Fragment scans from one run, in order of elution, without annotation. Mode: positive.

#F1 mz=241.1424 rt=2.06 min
{"mz": [241.1441, 125.0613, 207.1350, 99.0431, 150.0624, 179.0714, 101.0612, 91.0527, 200.9997, 219.0178],
 "rel_int": [999, 148, 117, 105, 102, 100, 94, 91, 91, 83]}

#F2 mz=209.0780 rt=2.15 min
{"mz": [209.0783, 113.0717, 163.1259, 148.0357, 157.9879, 173.1414, 163.0443, 95.0488, 164.1126, 151.1082],
 "rel_int": [999, 48, 47, 44, 44, 43, 41, 40, 36, 34]}

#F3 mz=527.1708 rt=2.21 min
{"mz": [527.1761, 283.1502, 271.0299, 221.0788, 281.1364, 329.0824, 267.1297, 467.1450, 367.1389, 525.1580],
 "rel_int": [999, 229, 149, 127, 87, 83, 79, 72, 66, 66]}

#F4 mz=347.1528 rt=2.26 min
{"mz": [211.0765, 225.0919, 293.1290, 269.1153, 251.1154, 311.1216, 267.1040, 212.0773, 155.0833, 253.0862],
 "rel_int": [999, 256, 219, 158, 149, 129, 127, 118, 116, 114]}

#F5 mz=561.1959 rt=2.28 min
{"mz": [561.1956, 323.1523, 281.1299, 347.1324, 123.0528, 453.0044, 549.7626, 272.0303, 367.1144, 501.9829],
 "rel_int": [999, 181, 137, 137, 109, 106, 103, 100, 100, 100]}

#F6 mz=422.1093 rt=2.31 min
{"mz": [422.1119, 268.0847, 250.0721, 137.0225, 404.0882, 106.0270, 124.0371, 269.0851, 251.1039, 405.0957],
 "rel_int": [999, 466, 424, 271, 271, 204, 151, 148, 134, 109]}

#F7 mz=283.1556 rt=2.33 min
{"mz": [283.1521, 251.0868, 281.1377, 265.1442, 281.1107, 207.1015, 247.1355, 127.0774, 145.0996, 199.1171],
 "rel_int": [999, 147, 136, 107, 65, 61, 52, 43, 43, 30]}

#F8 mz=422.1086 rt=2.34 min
{"mz": [268.0829, 422.1035, 404.1007, 250.0697, 137.0229, 137.0591, 106.0259, 124.0378, 166.1318, 269.0837],
 "rel_int": [999, 996, 542, 435, 362, 202, 175, 147, 123, 123]}

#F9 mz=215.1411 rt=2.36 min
{"mz": [215.1398, 154.1217, 123.0795, 172.1358, 85.0403, 95.0808, 169.0542, 198.1486, 197.1215, 155.1049],
 "rel_int": [999, 427, 167, 127, 125, 125, 119, 111, 109, 98]}

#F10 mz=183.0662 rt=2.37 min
{"mz": [183.0653, 155.0712, 123.0433, 140.0460, 159.9692, 95.0485, 141.9561, 160.0751, 165.0904, 156.0719],
 "rel_int": [999, 867, 740, 191, 157, 120, 97, 45, 43, 41]}

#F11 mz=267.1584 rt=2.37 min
{"mz": [267.1562, 249.1494, 231.1306, 143.0803, 249.1089, 211.0173, 203.1466, 231.0754, 187.0927, 173.1383],
 "rel_int": [999, 77, 55, 50, 32, 28, 27, 27, 26, 25]}

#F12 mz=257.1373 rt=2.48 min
{"mz": [257.1350, 215.0370, 233.0408, 143.1084, 251.0603, 111.0839, 123.0423, 193.1328, 199.0867, 238.1512],
 "rel_int": [999, 359, 273, 149, 146, 115, 92, 92, 92, 92]}

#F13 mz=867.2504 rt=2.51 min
{"mz": [285.0210, 287.0188, 156.0112, 249.1147, 286.0210, 267.1235, 157.0135, 593.1797, 602.2154, 250.1134],
 "rel_int": [999, 283, 209, 149, 130, 74, 59, 42, 28, 23]}

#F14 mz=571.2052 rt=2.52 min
{"mz": [181.0502, 285.0202, 156.0114, 287.0193, 319.1194, 286.0237, 343.1112, 182.0466, 249.1131, 199.0615],
 "rel_int": [999, 797, 461, 177, 147, 124, 117, 114, 59, 55]}

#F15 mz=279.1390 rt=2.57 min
{"mz": [279.1397, 267.0881, 211.0781, 212.0785, 237.0923, 258.0890, 225.0927, 132.0569, 261.1220, 199.0764],
 "rel_int": [999, 561, 363, 189, 166, 166, 156, 105, 101, 98]}

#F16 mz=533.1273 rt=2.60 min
{"mz": [533.1266, 181.0544, 291.1272, 327.6503, 277.0512, 307.1480, 251.1257, 333.1338, 87.0440, 251.7807],
 "rel_int": [999, 168, 124, 110, 108, 97, 95, 95, 92, 92]}

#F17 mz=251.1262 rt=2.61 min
{"mz": [251.1285, 178.0606, 199.0637, 99.0406, 135.1200, 176.1028, 205.1373, 207.1331, 204.1458, 97.1017],
 "rel_int": [999, 89, 66, 62, 62, 62, 62, 58, 56, 54]}

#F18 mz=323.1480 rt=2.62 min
{"mz": [323.1444, 321.1322, 151.0396, 279.1615, 311.8003, 304.1613, 110.0595, 321.1663, 147.0738, 94.0741],
 "rel_int": [999, 354, 115, 105, 105, 97, 92, 92, 89, 87]}

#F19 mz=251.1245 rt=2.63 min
{"mz": [251.1268, 235.1343, 249.1900, 144.0923, 117.0877, 125.0605, 234.0772, 82.0403, 95.0813, 193.0205],
 "rel_int": [999, 130, 99, 96, 85, 85, 79, 76, 73, 71]}

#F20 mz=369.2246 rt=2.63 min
{"mz": [369.2262, 367.2016, 367.1744, 367.1375, 224.1343, 231.0292, 168.0743, 243.0868, 251.0901, 333.1698],
 "rel_int": [999, 337, 320, 75, 73, 71, 69, 69, 69, 69]}

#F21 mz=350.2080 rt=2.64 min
{"mz": [350.2031, 207.0632, 331.1194, 151.0394, 348.2114, 159.0700, 303.1251, 228.0929, 139.0753, 123.1171],
 "rel_int": [999, 688, 565, 557, 549, 540, 524, 434, 410, 377]}

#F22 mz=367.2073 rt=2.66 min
{"mz": [367.2118, 365.1907, 365.1556, 351.2157, 225.0747, 333.2060, 243.0924, 136.0444, 197.0563, 215.0642],
 "rel_int": [999, 186, 176, 144, 127, 114, 104, 92, 87, 82]}

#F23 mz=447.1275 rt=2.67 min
{"mz": [447.1279, 445.1064, 167.0821, 279.0787, 233.1485, 341.1520, 389.0920, 195.0868, 259.0229, 359.2480],
 "rel_int": [999, 92, 68, 55, 53, 53, 52, 49, 49, 49]}

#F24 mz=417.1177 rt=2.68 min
{"mz": [417.1170, 167.0718, 397.1517, 161.0995, 415.2072, 137.0565, 309.1376, 250.0553, 368.1278, 292.1278],
 "rel_int": [999, 120, 107, 95, 95, 92, 90, 85, 80, 77]}

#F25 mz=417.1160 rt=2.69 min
{"mz": [417.1171, 387.1528, 167.0722, 369.1005, 233.0868, 318.1255, 401.1609, 216.0518, 220.0360, 207.0601],
 "rel_int": [999, 152, 136, 133, 126, 123, 123, 114, 114, 110]}

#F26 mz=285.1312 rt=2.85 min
{"mz": [285.1329, 99.0412, 267.1534, 205.1003, 249.1137, 222.0985, 219.0258, 123.0814, 194.9739, 210.1036],
 "rel_int": [999, 105, 105, 86, 56, 55, 52, 49, 43, 43]}

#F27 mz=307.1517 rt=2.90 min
{"mz": [307.1530, 305.1368, 289.1445, 245.0723, 291.1727, 237.0940, 227.0592, 136.1206, 214.1070, 191.1150],
 "rel_int": [999, 132, 42, 33, 26, 25, 23, 20, 20, 19]}

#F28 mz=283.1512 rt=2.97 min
{"mz": [283.1530, 261.0415, 265.1867, 243.0343, 165.1259, 233.1203, 195.1147, 81.0707, 177.0920, 131.0899],
 "rel_int": [999, 187, 148, 142, 126, 114, 109, 100, 98, 95]}

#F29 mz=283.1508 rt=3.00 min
{"mz": [283.1532, 187.1136, 147.0806, 133.0674, 188.1126, 107.0498, 161.0969, 122.0680, 162.0954, 281.1286],
 "rel_int": [999, 223, 194, 189, 175, 112, 110, 91, 69, 68]}

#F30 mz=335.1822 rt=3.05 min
{"mz": [335.1845, 283.1473, 333.1717, 141.0847, 181.0422, 153.0597, 189.1063, 225.0226, 318.1829, 85.0314],
 "rel_int": [999, 100, 83, 67, 67, 65, 60, 56, 54, 52]}

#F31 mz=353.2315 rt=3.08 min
{"mz": [353.2289, 351.1801, 335.2183, 351.2113, 200.0576, 285.0214, 336.1992, 239.0882, 235.0918, 191.1081],
 "rel_int": [999, 382, 251, 208, 109, 79, 79, 78, 76, 59]}

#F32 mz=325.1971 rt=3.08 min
{"mz": [325.1992, 163.0757, 137.0603, 323.1883, 125.0939, 133.0630, 239.1305, 315.1083, 91.0520, 232.0503],
 "rel_int": [999, 149, 146, 113, 46, 46, 39, 35, 34, 29]}

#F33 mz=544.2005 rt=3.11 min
{"mz": [181.0508, 343.0987, 185.0806, 199.0589, 506.2368, 186.0817, 485.1085, 207.1363, 344.1071, 501.0663],
 "rel_int": [999, 164, 161, 101, 63, 62, 60, 58, 58, 58]}

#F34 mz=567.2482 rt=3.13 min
{"mz": [181.0503, 343.1026, 565.2914, 137.0583, 131.0489, 370.3772, 199.0558, 323.1925, 381.1521, 409.2166],
 "rel_int": [999, 245, 142, 88, 81, 76, 71, 71, 71, 67]}

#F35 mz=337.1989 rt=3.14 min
{"mz": [337.1979, 309.1176, 335.1860, 228.1064, 304.1132, 121.1394, 243.1527, 226.0677, 257.1322, 335.1606],
 "rel_int": [999, 95, 72, 71, 61, 58, 57, 56, 49, 48]}

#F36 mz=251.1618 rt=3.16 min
{"mz": [251.1635, 233.1189, 199.1035, 249.1411, 100.0803, 211.1741, 166.0554, 133.0809, 243.0623, 247.0947],
 "rel_int": [999, 129, 54, 45, 42, 38, 35, 34, 34, 34]}

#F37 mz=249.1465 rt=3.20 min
{"mz": [249.1461, 166.0632, 153.8933, 139.0381, 227.0982, 229.2655, 221.0507, 146.0965, 152.0528, 144.0507],
 "rel_int": [999, 60, 45, 44, 44, 44, 42, 39, 39, 38]}

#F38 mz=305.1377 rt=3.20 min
{"mz": [305.1367, 133.0991, 143.1076, 184.0924, 285.0728, 303.1544, 190.0728, 197.0698, 226.0919, 231.0461],
 "rel_int": [999, 72, 67, 67, 58, 58, 57, 55, 55, 55]}

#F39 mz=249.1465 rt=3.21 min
{"mz": [249.1472, 114.0092, 220.0992, 177.0622, 145.1028, 222.1108, 172.1138, 233.1490, 79.0546, 93.0729],
 "rel_int": [999, 130, 104, 93, 90, 90, 87, 76, 73, 73]}

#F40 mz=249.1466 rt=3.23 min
{"mz": [249.1466, 189.1148, 202.0557, 218.0841, 151.0485, 237.0599, 175.0763, 233.1542, 203.0361, 99.0664],
 "rel_int": [999, 134, 101, 98, 86, 86, 83, 83, 77, 74]}

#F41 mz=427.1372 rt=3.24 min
{"mz": [427.1387, 230.0478, 425.2592, 425.2243, 97.0634, 125.0983, 123.0783, 184.0505, 266.1439, 338.1017],
 "rel_int": [999, 229, 175, 171, 168, 168, 154, 140, 130, 127]}

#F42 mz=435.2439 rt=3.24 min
{"mz": [435.2452, 433.2187, 209.0814, 261.0393, 193.0170, 207.8813, 132.0809, 202.1103, 315.0934, 151.0763],
 "rel_int": [999, 880, 723, 243, 178, 173, 167, 162, 157, 151]}

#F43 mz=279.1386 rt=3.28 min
{"mz": [279.1392, 211.0736, 262.1425, 237.0932, 225.0884, 238.0922, 232.1706, 263.1408, 132.0523, 159.0791],
 "rel_int": [999, 406, 290, 187, 163, 146, 100, 95, 70, 70]}

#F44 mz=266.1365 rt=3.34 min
{"mz": [266.1377, 79.0525, 126.0609, 176.1202, 180.0613, 247.1836, 209.0887, 249.0705, 112.0067, 174.1005],
 "rel_int": [999, 227, 150, 145, 132, 123, 118, 114, 109, 104]}

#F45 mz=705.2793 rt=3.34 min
{"mz": [181.0493, 343.1023, 221.1194, 145.0619, 367.2053, 163.0732, 352.2193, 182.0489, 369.0993, 476.0974],
 "rel_int": [999, 192, 112, 97, 89, 88, 83, 75, 75, 73]}

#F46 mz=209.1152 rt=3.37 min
{"mz": [209.1163, 149.0577, 153.1013, 152.0706, 167.0694, 177.0626, 125.9816, 202.0682, 188.0119, 127.0764],
 "rel_int": [999, 156, 107, 89, 84, 77, 74, 74, 72, 69]}

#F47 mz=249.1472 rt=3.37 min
{"mz": [249.1463, 211.0579, 191.0931, 159.0342, 160.0808, 233.1531, 157.0976, 200.0834, 153.0732, 230.0833],
 "rel_int": [999, 89, 84, 66, 66, 63, 61, 61, 55, 54]}

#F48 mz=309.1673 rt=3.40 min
{"mz": [309.1683, 245.0461, 291.1567, 307.1464, 217.1599, 159.0839, 307.2046, 161.0930, 227.0397, 183.0717],
 "rel_int": [999, 252, 219, 189, 179, 176, 173, 166, 156, 153]}

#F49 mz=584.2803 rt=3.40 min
{"mz": [184.0735, 581.3620, 584.2841, 582.2300, 582.2695, 181.0500, 247.1322, 298.0753, 121.0806, 162.0719],
 "rel_int": [999, 442, 344, 164, 127, 111, 109, 109, 101, 95]}

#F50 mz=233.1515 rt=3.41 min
{"mz": [233.1525, 186.1260, 152.0529, 217.0827, 203.0726, 125.0598, 144.0407, 208.9805, 161.1310, 215.0287],
 "rel_int": [999, 100, 95, 87, 84, 82, 77, 77, 74, 74]}

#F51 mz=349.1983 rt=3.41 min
{"mz": [349.1988, 347.1796, 81.0677, 305.1756, 333.1939, 125.0956, 155.0806, 293.2090, 205.1234, 203.1116],
 "rel_int": [999, 97, 78, 68, 56, 54, 52, 51, 50, 46]}

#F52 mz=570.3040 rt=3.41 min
{"mz": [184.0749, 570.3035, 185.0765, 119.0843, 123.0392, 227.0990, 567.2950, 568.3348, 167.0710, 253.1788],
 "rel_int": [999, 811, 99, 89, 84, 77, 76, 73, 66, 66]}

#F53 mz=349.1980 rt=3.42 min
{"mz": [349.1975, 347.1863, 333.1685, 231.0844, 171.1159, 253.1010, 147.0892, 191.1055, 211.1327, 197.1157],
 "rel_int": [999, 66, 53, 40, 37, 37, 34, 34, 34, 31]}

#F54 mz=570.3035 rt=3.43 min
{"mz": [184.0740, 570.3042, 567.3076, 185.0752, 127.1121, 568.3547, 365.1527, 568.3154, 200.0987, 167.0645],
 "rel_int": [999, 359, 261, 147, 135, 124, 114, 104, 95, 87]}

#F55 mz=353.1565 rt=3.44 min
{"mz": [351.2156, 353.1555, 195.0955, 165.0966, 123.0868, 351.1381, 251.1713, 189.0700, 97.0960, 159.0897],
 "rel_int": [999, 230, 92, 86, 74, 66, 63, 45, 43, 43]}

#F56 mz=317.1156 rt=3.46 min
{"mz": [317.1181, 185.0405, 107.0478, 291.0412, 249.0266, 251.0967, 158.9974, 201.0095, 260.1042, 189.0100],
 "rel_int": [999, 948, 841, 529, 501, 444, 357, 316, 288, 227]}

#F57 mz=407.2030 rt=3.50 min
{"mz": [407.2035, 251.1245, 405.1946, 293.1362, 405.2310, 233.1152, 373.1579, 249.1040, 405.1587, 291.1160],
 "rel_int": [999, 349, 152, 109, 105, 70, 65, 58, 58, 53]}

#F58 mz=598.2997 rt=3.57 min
{"mz": [184.0738, 598.2997, 595.3401, 167.0665, 124.9998, 596.3300, 336.1835, 253.0703, 367.2133, 596.2806],
 "rel_int": [999, 584, 223, 75, 52, 47, 39, 35, 35, 35]}

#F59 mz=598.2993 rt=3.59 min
{"mz": [184.0749, 598.2985, 595.3455, 185.0748, 125.0011, 596.3480, 373.2031, 292.1291, 451.2307, 161.0579],
 "rel_int": [999, 425, 166, 66, 62, 58, 49, 47, 37, 35]}

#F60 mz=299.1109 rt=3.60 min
{"mz": [299.1136, 263.1386, 297.1318, 127.0741, 280.1915, 282.1678, 177.1143, 223.0908, 125.1004, 263.1804],
 "rel_int": [999, 81, 64, 63, 63, 62, 56, 55, 53, 47]}
